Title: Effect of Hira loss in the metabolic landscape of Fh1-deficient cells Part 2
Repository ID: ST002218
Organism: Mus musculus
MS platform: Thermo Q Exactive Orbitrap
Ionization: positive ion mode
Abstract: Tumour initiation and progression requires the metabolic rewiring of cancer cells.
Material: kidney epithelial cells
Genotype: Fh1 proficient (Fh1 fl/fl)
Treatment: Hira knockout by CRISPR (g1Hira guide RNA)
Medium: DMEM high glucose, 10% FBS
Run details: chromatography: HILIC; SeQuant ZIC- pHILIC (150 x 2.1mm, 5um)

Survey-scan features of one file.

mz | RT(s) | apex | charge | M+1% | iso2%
287.233 | 94 | 3.1e6 | - | - | -
229.154 | 94 | 1.8e6 | - | - | -
256.175 | 94 | 1.7e6 | - | - | -
145.032 | 94 | 1.3e6 | - | - | -
314.181 | 94 | 1.3e6 | - | - | -
185.097 | 95 | 1.6e7 | 1 | 9 | -
110.065 | 95 | 1.2e7 | - | - | -
144.065 | 95 | 4.0e6 | 1 | 7 | -
123.096 | 95 | 2.8e6 | 1 | 9 | -
171.113 | 98 | 1.8e7 | 1 | 9 | -
369.351 | 98 | 5.6e6 | 1 | 29 | -
151.096 | 98 | 1.7e6 | - | - | -
190.107 | 99 | 5.6e6 | 1 | 9 | -
210.079 | 99 | 2.7e6 | 1 | 7 | 10
212.091 | 99 | 1.5e6 | - | - | -
148.043 | 99 | 1.3e6 | - | - | -
300.289 | 100 | 1.5e6 | 1 | 21 | -
220.118 | 102 | 2.9e7 | 1 | 10 | 1
232.154 | 102 | 1.1e7 | 1 | 11 | -
146.027 | 102 | 7.2e6 | 1 | 5 | 4
273.091 | 102 | 2.9e6 | 1 | 22 | -
242.100 | 102 | 1.6e6 | - | - | -
298.097 | 103 | 9.5e6 | 1 | 12 | 5
114.091 | 104 | 2.2e6 | 1 | 7 | -
134.081 | 105 | 3.8e6 | 1 | 6 | -
198.087 | 105 | 1.7e6 | 1 | 9 | -
194.084 | 107 | 6.7e6 | 1 | 8 | 4
104.071 | 107 | 6.3e6 | - | - | -
102.128 | 107 | 1.4e6 | 1 | 8 | -
212.095 | 109 | 1.0e8 | 1 | 7 | 4
234.077 | 111 | 4.6e6 | 1 | 7 | 6
345.087 | 112 | 7.1e6 | 1 | 19 | 3
146.165 | 112 | 2.7e6 | 1 | 8 | -
218.138 | 112 | 1.9e6 | 1 | 10 | -
212.091 | 113 | 1.4e6 | - | - | -
326.378 | 116 | 1.4e6 | 1 | 28 | -
185.128 | 119 | 1.7e6 | - | - | -
170.081 | 122 | 2.0e6 | - | - | -
123.055 | 129 | 5.1e6 | 1 | 7 | -
170.081 | 133 | 4.6e6 | - | - | -
124.087 | 154 | 2.7e7 | 1 | 7 | -
400.244 | 154 | 1.2e6 | 1 | 20 | -
144.982 | 157 | 1.4e6 | - | - | -
343.295 | 158 | 4.2e6 | 1 | 22 | -
496.340 | 158 | 2.9e6 | 1 | 31 | -
162.058 | 160 | 2.1e7 | 1 | 7 | -
239.139 | 160 | 1.6e7 | 1 | 13 | -
176.074 | 160 | 9.8e6 | 1 | 6 | -
134.081 | 160 | 8.1e6 | 1 | 6 | -
229.155 | 160 | 5.9e6 | - | - | -
228.123 | 160 | 3.9e6 | - | - | -
287.233 | 160 | 2.7e6 | - | - | -
202.180 | 160 | 1.6e6 | - | - | -
204.123 | 160 | 1.4e6 | - | - | -
170.117 | 160 | 1.3e6 | - | - | -
226.180 | 160 | 1.3e6 | - | - | -
298.097 | 161 | 8.2e7 | 1 | 12 | 4
123.055 | 161 | 4.2e7 | 1 | 7 | -
326.378 | 161 | 2.3e7 | 1 | 21 | -
146.027 | 161 | 2.3e7 | 1 | 5 | 4
185.097 | 161 | 1.7e7 | 1 | 10 | -
406.202 | 161 | 1.3e7 | 1 | 27 | 3
110.065 | 161 | 1.2e7 | 1 | 5 | -
118.086 | 161 | 1.1e7 | 1 | 5 | -
210.079 | 161 | 7.4e6 | - | - | -
332.331 | 161 | 6.6e6 | 1 | 23 | 3
144.066 | 161 | 5.7e6 | - | - | -
355.063 | 161 | 5.1e6 | - | - | -
196.064 | 161 | 4.4e6 | - | - | -
136.062 | 161 | 3.5e6 | - | - | -
246.170 | 161 | 3.1e6 | 1 | 11 | -
152.070 | 161 | 3.0e6 | - | - | -
160.043 | 161 | 2.2e6 | - | - | -
209.102 | 161 | 1.3e6 | 1 | 9 | -
254.160 | 162 | 2.8e6 | 1 | 10 | -
271.074 | 162 | 1.8e6 | 1 | 11 | -
170.081 | 163 | 2.0e8 | 1 | 9 | 1
152.071 | 163 | 1.7e7 | 1 | 8 | -
134.060 | 163 | 3.0e6 | 1 | 7 | -
150.112 | 163 | 2.0e6 | 1 | 5 | -
171.113 | 166 | 6.3e6 | - | - | -
104.071 | 166 | 4.1e6 | - | - | -
304.300 | 167 | 1.2e7 | 1 | 22 | 3
232.154 | 171 | 3.2e7 | 1 | 12 | 1
130.050 | 171 | 1.4e6 | 1 | 7 | -
208.118 | 176 | 2.7e6 | 1 | 7 | -
242.100 | 180 | 7.6e6 | 1 | 10 | -
171.113 | 180 | 6.2e6 | - | - | -
202.107 | 180 | 1.4e6 | 1 | 11 | -
220.118 | 181 | 7.4e7 | 1 | 10 | 1
120.081 | 183 | 1.3e6 | - | - | -
171.113 | 192 | 6.2e6 | - | - | -
120.081 | 192 | 1.6e6 | - | - | -
198.087 | 194 | 6.5e6 | 1 | 9 | -
136.062 | 199 | 2.3e7 | 1 | 6 | -
120.081 | 199 | 2.2e6 | - | - | -
210.134 | 200 | 1.4e8 | 1 | 9 | 1
218.138 | 203 | 7.8e6 | 1 | 10 | -
114.066 | 208 | 8.5e7 | 1 | 4 | -
227.125 | 208 | 4.6e6 | 1 | 8 | -
